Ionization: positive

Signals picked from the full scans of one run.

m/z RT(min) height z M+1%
193.137 6.16 7.1e0 - -
117.931 6.18 8.1e0 - -
110.519 6.20 4.1e0 - -
112.514 6.22 7.1e0 - -
130.014 6.22 6.2e0 - -
227.015 6.23 1.1e1 - -
110.019 6.24 2.3e1 - -
112.958 6.24 1.6e1 - -
145.935 6.26 1.8e1 - -
982.735 6.26 3.0e0 - -
178.983 6.26 2.0e0 - -
100.509 6.27 1.5e1 - -
149.956 6.27 7.1e0 - -
258.901 6.27 7.1e0 - -
139.994 6.28 1.2e1 - -
689.212 6.28 9.1e0 - -
147.973 6.28 5.1e0 - -
113.019 6.29 8.3e0 - -
179.140 6.30 1.8e1 - -
130.008 6.32 7.1e0 - -
184.992 6.32 1.2e1 - -
114.972 6.33 1.4e1 - -
457.116 6.34 1.4e1 - -
117.934 6.35 6.1e0 - -
169.979 6.36 1.9e1 - -
112.514 6.37 6.1e0 - -
112.520 6.38 7.1e0 - -
171.993 6.38 2.0e1 - -
100.506 6.38 1.3e1 - -
102.027 6.38 1.0e1 - -
443.255 6.38 5.1e0 - -
109.024 6.38 5.1e0 - -
159.969 6.40 1.8e1 - -
258.890 6.40 1.2e1 - -
102.013 6.40 7.2e0 - -
114.969 6.41 1.5e1 - -
110.018 6.43 1.9e1 - -
111.520 6.43 1.0e1 - -
195.140 6.44 1.4e1 - -
143.041 6.45 5.1e0 - -
241.885 6.48 1.2e1 - -
102.514 6.48 2.0e0 - -
115.962 6.49 1.2e1 - -
145.930 6.49 9.1e0 - -
112.957 6.49 1.3e1 - -
144.989 6.49 5.1e0 - -
117.932 6.51 1.0e1 - -
139.986 6.52 1.2e1 - -
112.019 6.53 3.0e1 - -
143.959 6.53 1.0e1 - -
171.997 6.54 1.7e1 - -
126.959 6.54 1.1e1 - -
101.506 6.54 4.1e0 - -
169.974 6.57 1.5e1 - -
171.989 6.57 1.1e1 - -
112.513 6.57 6.1e0 - -
495.260 6.57 2.0e0 - -
100.512 6.58 1.5e1 - -
145.935 6.60 1.5e1 - -
301.264 6.60 1.1e1 - -
1746.381 6.60 3.0e0 - -
149.956 6.60 1.2e1 - -
111.080 6.61 2.0e0 - -
182.977 6.62 1.4e1 - -
147.971 6.62 6.2e0 - -
100.015 6.62 5.1e0 - -
176.975 6.62 5.1e0 - -
115.968 6.63 1.7e1 - -
236.944 6.63 8.1e0 - -
139.017 6.64 4.1e0 - -
139.986 6.65 1.1e1 - -
199.995 6.65 6.1e0 - -
139.989 6.65 1.5e1 - -
110.523 6.65 4.1e0 - -
890.346 6.65 3.0e0 - -
144.985 6.66 6.1e0 - -
391.279 6.66 3.0e0 - -
112.517 6.68 5.1e0 - -
154.992 6.69 1.1e1 - -
201.003 6.70 5.1e0 - -
158.003 6.72 2.4e1 - -
116.981 6.72 5.1e0 - -
172.000 6.73 1.6e1 - -
125.983 6.73 3.0e0 - -
104.505 6.75 2.0e0 - -
169.981 6.76 2.1e1 - -
184.982 6.76 1.5e1 - -
102.019 6.76 1.2e1 - -
102.126 6.76 4.1e0 - -
148.978 6.77 6.1e0 - -
113.014 6.78 7.2e0 - -
100.009 6.78 7.1e0 - -
130.009 6.79 9.1e0 - -
158.008 6.80 2.3e1 - -
111.983 6.81 2.5e1 - -
159.971 6.81 1.6e1 - -
111.518 6.81 9.1e0 - -
112.958 6.82 1.1e1 - -
258.893 6.82 7.1e0 - -
101.016 6.82 4.1e0 - -
166.973 6.82 3.0e0 - -
115.965 6.82 2.1e1 - -
282.218 6.82 3.0e0 - -
145.936 6.83 2.2e1 - -
158.003 6.83 1.9e1 - -
116.977 6.83 3.0e0 - -
102.031 6.84 6.1e0 - -
149.949 6.85 1.1e1 - -
153.989 6.85 5.1e0 - -
160.960 6.85 4.1e0 - -
143.954 6.86 9.1e0 - -
176.979 6.88 6.1e0 - -
140.992 6.89 8.1e0 - -
114.970 6.90 1.3e1 - -
144.984 6.91 6.3e0 - -
114.076 6.91 4.1e0 - -
100.510 6.92 2.7e1 - -
112.514 6.92 6.1e0 - -
113.014 6.93 1.0e1 - -
199.180 6.94 3.0e0 - -
143.966 6.95 1.3e1 - -
165.987 6.95 6.7e0 - -
258.893 6.96 1.1e1 - -
599.320 6.97 2.4e1 - -
147.970 6.97 5.6e0 - -
126.955 6.98 6.1e0 - -
102.094 6.98 4.1e0 - -
111.986 6.99 1.9e1 - -
154.994 6.99 1.8e1 - -
184.989 6.99 1.1e1 - -
149.039 6.99 4.1e0 - -
446.076 6.99 3.0e0 - -
139.991 7.01 1.8e1 - -
111.521 7.01 1.4e1 - -
100.511 7.01 1.4e1 - -
124.953 7.02 3.0e0 - -
146.990 7.02 2.0e0 - -
158.008 7.04 2.1e1 - -
601.325 7.04 1.6e1 - -
112.518 7.04 9.1e0 - -
130.013 7.04 8.3e0 - -
211.132 7.05 3.0e0 - -
113.014 7.06 9.0e0 - -
126.958 7.06 5.1e0 - -
171.996 7.07 1.7e1 - -
241.886 7.07 1.6e1 - -
179.985 7.07 2.0e0 - -
115.968 7.08 1.8e1 - -
143.041 7.08 6.1e0 - -
156.968 7.09 1.5e1 - -
110.021 7.10 2.6e1 - -
301.071 7.12 4.1e1 - -
360.278 7.13 3.4e1 - -
235.173 7.13 1.4e1 - -
908.294 7.13 7.1e0 - -
236.177 7.13 5.1e0 - -
307.089 7.14 3.9e1 - -
714.378 7.14 2.8e1 - -
159.119 7.14 2.3e1 - -
135.120 7.14 1.2e1 - -
594.266 7.14 1.2e1 - -
375.306 7.14 8.1e0 - -
821.298 7.14 4.1e0 - -
177.129 7.15 2.4e1 - -
679.433 7.15 2.3e1 - -
239.184 7.15 1.3e1 - -
114.975 7.15 9.1e0 - -
111.985 7.15 1.8e1 - -
692.374 7.15 1.3e1 - -
112.958 7.16 9.9e0 - -
139.988 7.17 1.6e1 - -
117.964 7.17 5.2e0 - -
100.506 7.18 1.5e1 - -
130.012 7.18 7.1e0 - -
124.959 7.19 6.1e0 - -
159.963 7.20 1.5e1 - -
100.012 7.21 7.1e0 - -
140.997 7.24 8.1e0 - -
241.884 7.26 1.8e1 - -
176.979 7.26 4.1e0 - -
102.093 7.26 3.0e0 - -
110.020 7.26 2.2e1 - -
114.973 7.26 1.5e1 - -
153.981 7.27 4.1e0 - -
114.073 7.28 4.1e0 - -
149.021 7.28 3.0e0 - -
223.070 7.28 2.0e0 - -
331.079 7.30 8.1e0 - -
113.018 7.30 6.2e0 - -
201.006 7.30 4.1e0 - -
114.020 7.30 3.0e0 - -
100.510 7.31 1.8e1 - -
153.134 7.31 3.0e0 - -
158.005 7.31 1.7e1 - -
169.975 7.31 1.5e1 - -
129.960 7.31 3.0e0 - -
111.518 7.33 1.2e1 - -
102.130 7.33 6.1e0 - -
178.992 7.33 2.0e0 - -
115.967 7.35 1.7e1 - -
